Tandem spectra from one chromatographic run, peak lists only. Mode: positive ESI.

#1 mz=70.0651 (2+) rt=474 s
# Peak m/z, abundance
70.0652, 100
68.0496, 6
55.0420, 5
54.0341, 1
53.0389, 1

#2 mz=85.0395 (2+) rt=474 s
# Peak m/z, abundance
85.0396, 100
58.0654, 1

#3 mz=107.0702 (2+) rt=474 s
# Peak m/z, abundance
119.0603, 1
116.3121, 2
113.6653, 1
105.0700, 2
105.0448, 3
95.8508, 1
95.0491, 3
91.4564, 1
91.0542, 3
89.0597, 41
80.0495, 3
79.0542, 8
69.1000, 1
67.7282, 1
66.0340, 100
63.8510, 1
56.0498, 2
52.5442, 1

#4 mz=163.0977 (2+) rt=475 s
# Peak m/z, abundance
178.0861, 1
163.0978, 32
140.0819, 3
136.0870, 6
123.0792, 2
122.0713, 54
107.0702, 5
107.0492, 1
101.0962, 3
89.0597, 21
85.8985, 1
83.0854, 6
82.0525, 3
81.0447, 77
80.6570, 1
66.4136, 1
57.0702, 22
55.0546, 8
54.0342, 100
52.2014, 1

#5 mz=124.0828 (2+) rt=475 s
# Peak m/z, abundance
83.0603, 100
83.0560, 59
83.0239, 23
82.0525, 28
81.0699, 18
73.8093, 14

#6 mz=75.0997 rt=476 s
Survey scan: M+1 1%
# Peak m/z, abundance
75.0998, 100
75.0553, 1

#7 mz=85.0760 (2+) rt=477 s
# Peak m/z, abundance
85.0760, 100
68.0496, 12

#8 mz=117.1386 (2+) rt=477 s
# Peak m/z, abundance
117.1386, 30
100.1121, 100
100.0756, 1
75.0553, 3
73.0841, 39
72.0808, 53
72.0444, 3
59.0607, 1
58.0654, 61
55.0545, 2

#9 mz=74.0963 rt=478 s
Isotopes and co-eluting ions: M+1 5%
# Peak m/z, abundance
74.0964, 100

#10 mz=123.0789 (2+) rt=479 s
# Peak m/z, abundance
123.0790, 5
110.7501, 1
106.0286, 3
96.0443, 5
82.0525, 100
80.0495, 19
78.0338, 2

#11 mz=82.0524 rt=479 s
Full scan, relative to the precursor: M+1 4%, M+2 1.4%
# Peak m/z, abundance
82.0526, 73
67.0292, 10
55.0375, 100
54.0341, 40
51.0377, 7

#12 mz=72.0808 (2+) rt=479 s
# Peak m/z, abundance
72.0808, 100
57.0576, 2
55.0545, 5

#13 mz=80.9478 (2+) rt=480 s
# Peak m/z, abundance
80.9478, 6
79.0542, 1
54.0342, 100

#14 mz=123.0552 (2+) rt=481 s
# Peak m/z, abundance
123.0552, 100
106.0288, 1
96.0443, 2
82.0525, 32
80.0494, 9
78.0337, 1

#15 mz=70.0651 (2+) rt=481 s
# Peak m/z, abundance
70.0652, 100
68.0496, 6
55.0420, 4

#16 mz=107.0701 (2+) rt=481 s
# Peak m/z, abundance
119.0861, 1
111.9599, 1
109.0646, 2
105.0701, 1
105.0448, 2
101.4757, 1
97.3870, 2
95.0491, 2
91.0542, 4
90.3081, 1
89.0596, 50
88.6067, 1
79.0542, 9
75.8983, 1
74.1846, 1
73.1836, 1
69.9739, 1
66.0339, 100
63.0442, 3
58.2907, 1
56.0495, 1
53.6746, 1

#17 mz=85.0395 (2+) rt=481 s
# Peak m/z, abundance
85.0396, 100
68.0495, 1
58.0654, 1

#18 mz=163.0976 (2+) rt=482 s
# Peak m/z, abundance
163.0978, 36
140.4987, 2
140.2806, 2
140.0818, 2
136.0872, 3
128.1521, 2
122.0713, 55
115.3324, 2
107.0703, 8
101.0961, 8
89.0597, 38
85.1818, 3
84.7041, 2
83.0854, 3
82.0525, 8
81.0699, 2
81.0447, 67
70.4923, 2
57.0702, 47
55.0546, 17
54.3341, 2
54.0342, 100

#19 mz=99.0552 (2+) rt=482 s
# Peak m/z, abundance
99.0553, 100
82.0732, 1
82.0651, 7
82.0481, 13
82.0417, 2
81.0699, 4
81.0447, 2
79.0542, 1
72.0444, 24
71.0685, 6
71.0622, 1
71.0604, 5
71.0491, 2
70.0652, 3
59.0606, 1
58.0654, 4
58.0529, 4
58.0290, 33
57.0450, 25
56.0498, 12
55.0375, 3
54.0342, 2

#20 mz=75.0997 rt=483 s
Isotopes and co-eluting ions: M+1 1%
# Peak m/z, abundance
75.0998, 100
75.0553, 1

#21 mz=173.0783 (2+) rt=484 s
# Peak m/z, abundance
173.0784, 100
128.1434, 11
128.1071, 2
100.1121, 17
91.6222, 1
86.0964, 4
86.0599, 1
74.0965, 1
72.0808, 1
58.0654, 14

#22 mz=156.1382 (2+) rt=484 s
# Peak m/z, abundance
156.1383, 30
139.1232, 2
113.1072, 2
87.0917, 1
83.0491, 8
69.0699, 1
58.0654, 100
55.0545, 1

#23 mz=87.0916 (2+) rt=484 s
# Peak m/z, abundance
87.0917, 100
70.0652, 38
59.0606, 4
59.0494, 1

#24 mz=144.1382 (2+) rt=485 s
# Peak m/z, abundance
144.1383, 31
100.1120, 100
86.0964, 3
74.0964, 2
73.0648, 2
72.0808, 15
58.0654, 23

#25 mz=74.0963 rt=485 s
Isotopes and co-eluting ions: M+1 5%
# Peak m/z, abundance
74.0964, 100

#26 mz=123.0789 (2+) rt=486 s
# Peak m/z, abundance
123.0788, 6
106.0286, 4
96.0443, 8
82.0525, 100
80.0494, 33
78.0338, 2

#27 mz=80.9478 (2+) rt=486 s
# Peak m/z, abundance
80.9479, 9
54.0342, 100

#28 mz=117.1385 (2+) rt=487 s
# Peak m/z, abundance
117.1386, 28
100.1120, 100
100.0757, 1
75.0553, 2
73.0841, 34
72.0808, 49
72.0444, 2
58.0654, 60
55.0546, 2

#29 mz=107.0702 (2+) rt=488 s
# Peak m/z, abundance
123.2961, 4
100.7270, 3
99.1317, 3
95.0618, 3
91.0542, 16
89.0597, 97
80.0494, 5
79.0542, 6
66.0340, 100
63.0442, 6
61.7123, 3
60.6189, 3
60.0120, 3
56.0878, 3

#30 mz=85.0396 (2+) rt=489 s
# Peak m/z, abundance
91.6219, 1
85.0396, 100
68.0496, 2
67.0543, 1
58.0654, 1

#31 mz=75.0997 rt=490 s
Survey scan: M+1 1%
# Peak m/z, abundance
75.0998, 100

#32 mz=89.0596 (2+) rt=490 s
# Peak m/z, abundance
97.3807, 2
89.0597, 100
72.0808, 38
72.0445, 20
59.6858, 2
58.0290, 14
55.8006, 2
55.0545, 5
54.5362, 2
53.8172, 2
52.8606, 2
52.7969, 2
51.2901, 2

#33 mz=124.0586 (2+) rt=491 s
# Peak m/z, abundance
124.0586, 100
97.0477, 2
96.0808, 3
83.0603, 16
83.0560, 5
83.0240, 2
82.0525, 4
81.0699, 5
81.0528, 7
80.0494, 2
79.0542, 2

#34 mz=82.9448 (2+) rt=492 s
# Peak m/z, abundance
82.9449, 51
56.0498, 97
56.0133, 4
55.0546, 100
55.0294, 1
53.0389, 5
53.0026, 2

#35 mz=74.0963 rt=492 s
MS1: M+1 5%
# Peak m/z, abundance
74.0964, 100

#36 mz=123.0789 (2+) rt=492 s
# Peak m/z, abundance
123.0787, 5
106.0286, 9
96.0443, 24
82.0525, 100
80.0494, 94
78.0338, 7

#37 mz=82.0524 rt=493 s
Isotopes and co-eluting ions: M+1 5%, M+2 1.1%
# Peak m/z, abundance
82.0525, 77
73.9059, 15
69.8875, 15
55.0374, 100
54.0341, 31

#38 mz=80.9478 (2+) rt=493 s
# Peak m/z, abundance
80.9478, 28
54.0342, 100

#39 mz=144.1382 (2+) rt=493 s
# Peak m/z, abundance
144.1382, 30
102.0661, 1
100.1120, 100
86.0964, 3
74.0964, 3
73.0648, 2
72.0808, 14
58.0654, 24

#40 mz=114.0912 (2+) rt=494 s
# Peak m/z, abundance
114.0913, 100
97.0841, 8
97.0647, 2
96.0807, 5
86.0964, 6
86.0600, 16
81.0572, 1
79.0542, 3
74.0474, 1
72.0808, 54
72.0444, 1
71.0685, 5
71.0491, 1
70.0652, 21
69.0700, 3
68.0496, 1
58.0654, 9
56.0498, 1
55.0545, 3

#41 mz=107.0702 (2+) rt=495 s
# Peak m/z, abundance
121.1806, 3
107.0701, 5
92.0910, 3
91.0543, 13
89.0596, 100
81.5471, 3
80.0493, 3
79.3443, 3
79.0542, 8
71.5435, 3
71.1868, 3
69.8721, 2
66.0340, 62
63.9060, 2
63.0442, 4
61.0177, 3
58.4779, 2
52.7997, 3
52.5883, 2

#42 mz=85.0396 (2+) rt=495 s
# Peak m/z, abundance
85.0396, 100
68.0495, 3
58.0654, 2

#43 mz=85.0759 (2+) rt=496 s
# Peak m/z, abundance
85.0760, 100
68.0496, 13
58.0654, 8

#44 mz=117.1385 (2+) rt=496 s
# Peak m/z, abundance
117.1386, 28
100.1120, 100
75.0554, 2
73.0841, 34
72.0808, 50
72.0444, 3
58.0654, 62
55.0545, 3

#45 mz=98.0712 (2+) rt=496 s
# Peak m/z, abundance
98.0713, 100
81.0699, 10
81.0447, 65
79.0542, 5
71.0856, 3
71.0604, 3
70.0652, 55
69.0574, 7
68.0495, 2
57.0450, 25
57.0212, 2
56.0498, 33
55.0546, 7
54.0342, 18

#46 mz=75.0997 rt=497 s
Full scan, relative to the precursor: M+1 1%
# Peak m/z, abundance
75.0998, 100
75.0553, 1

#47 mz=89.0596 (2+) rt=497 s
# Peak m/z, abundance
96.0017, 3
93.1085, 3
89.0596, 100
78.4132, 3
77.7864, 2
75.9952, 3
75.1303, 3
72.9803, 3
72.0808, 42
72.0444, 19
59.6396, 3
58.0289, 16
55.0545, 12

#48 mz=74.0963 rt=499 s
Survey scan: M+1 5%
# Peak m/z, abundance
74.0964, 100

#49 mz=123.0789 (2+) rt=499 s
# Peak m/z, abundance
106.0286, 9
96.0443, 24
82.0525, 92
80.0494, 100
78.0338, 8

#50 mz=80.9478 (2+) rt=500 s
# Peak m/z, abundance
80.9479, 24
79.0542, 1
54.0342, 100

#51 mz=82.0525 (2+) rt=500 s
# Peak m/z, abundance
99.3316, 4
86.4410, 4
82.0525, 100
79.3713, 5
79.3015, 4
74.8005, 4
69.6830, 4
67.0417, 8
67.0292, 18
66.1152, 4
64.9967, 3
60.9728, 3
59.2286, 4
55.0375, 84
54.0342, 38

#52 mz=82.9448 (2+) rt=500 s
# Peak m/z, abundance
92.1066, 1
89.5178, 1
82.9448, 60
56.0498, 87
56.0134, 2
55.0545, 100
54.0342, 1
53.0389, 2

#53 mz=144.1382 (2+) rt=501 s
# Peak m/z, abundance
144.1383, 35
100.1120, 100
86.0964, 3
74.0964, 3
73.0648, 2
72.0808, 15
58.0654, 23

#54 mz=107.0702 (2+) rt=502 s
# Peak m/z, abundance
120.6550, 4
112.1992, 3
101.0100, 3
92.0662, 3
91.0541, 4
89.0597, 100
82.6579, 3
80.0495, 3
79.6745, 3
79.0541, 6
66.0340, 44
64.3743, 2
63.3707, 2
63.0443, 5
61.2074, 2
52.1293, 2

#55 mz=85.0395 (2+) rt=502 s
# Peak m/z, abundance
91.6218, 2
85.0396, 100
68.0495, 2
58.0654, 2

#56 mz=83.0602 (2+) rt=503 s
# Peak m/z, abundance
83.0603, 100
56.0498, 91
56.0134, 3
55.0546, 82
53.0389, 3
53.0025, 4

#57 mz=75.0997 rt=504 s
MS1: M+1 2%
# Peak m/z, abundance
75.0998, 100

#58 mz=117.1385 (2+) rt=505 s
# Peak m/z, abundance
117.1386, 28
100.1120, 100
100.0758, 1
75.0553, 1
73.0841, 38
72.0808, 50
72.0444, 3
58.0654, 59
55.0546, 2

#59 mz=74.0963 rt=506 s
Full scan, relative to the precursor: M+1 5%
# Peak m/z, abundance
74.0964, 100

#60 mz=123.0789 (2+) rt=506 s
# Peak m/z, abundance
123.0788, 5
106.0287, 7
96.0443, 19
82.0525, 100
80.0494, 76
78.0338, 5

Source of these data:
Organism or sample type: Mus musculus
Instrument: Thermo Exactive Plus Orbitrap
Sample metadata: method: HILIC, positive mode; material: bone marrow-derived macrophages; treatment: medium control (no LPS, complete medium); genotype: wild type; time: 9 h; chromatography: HILIC; XBridge BEH Amide (150 x 2.1mm, 2.5um)
Dataset: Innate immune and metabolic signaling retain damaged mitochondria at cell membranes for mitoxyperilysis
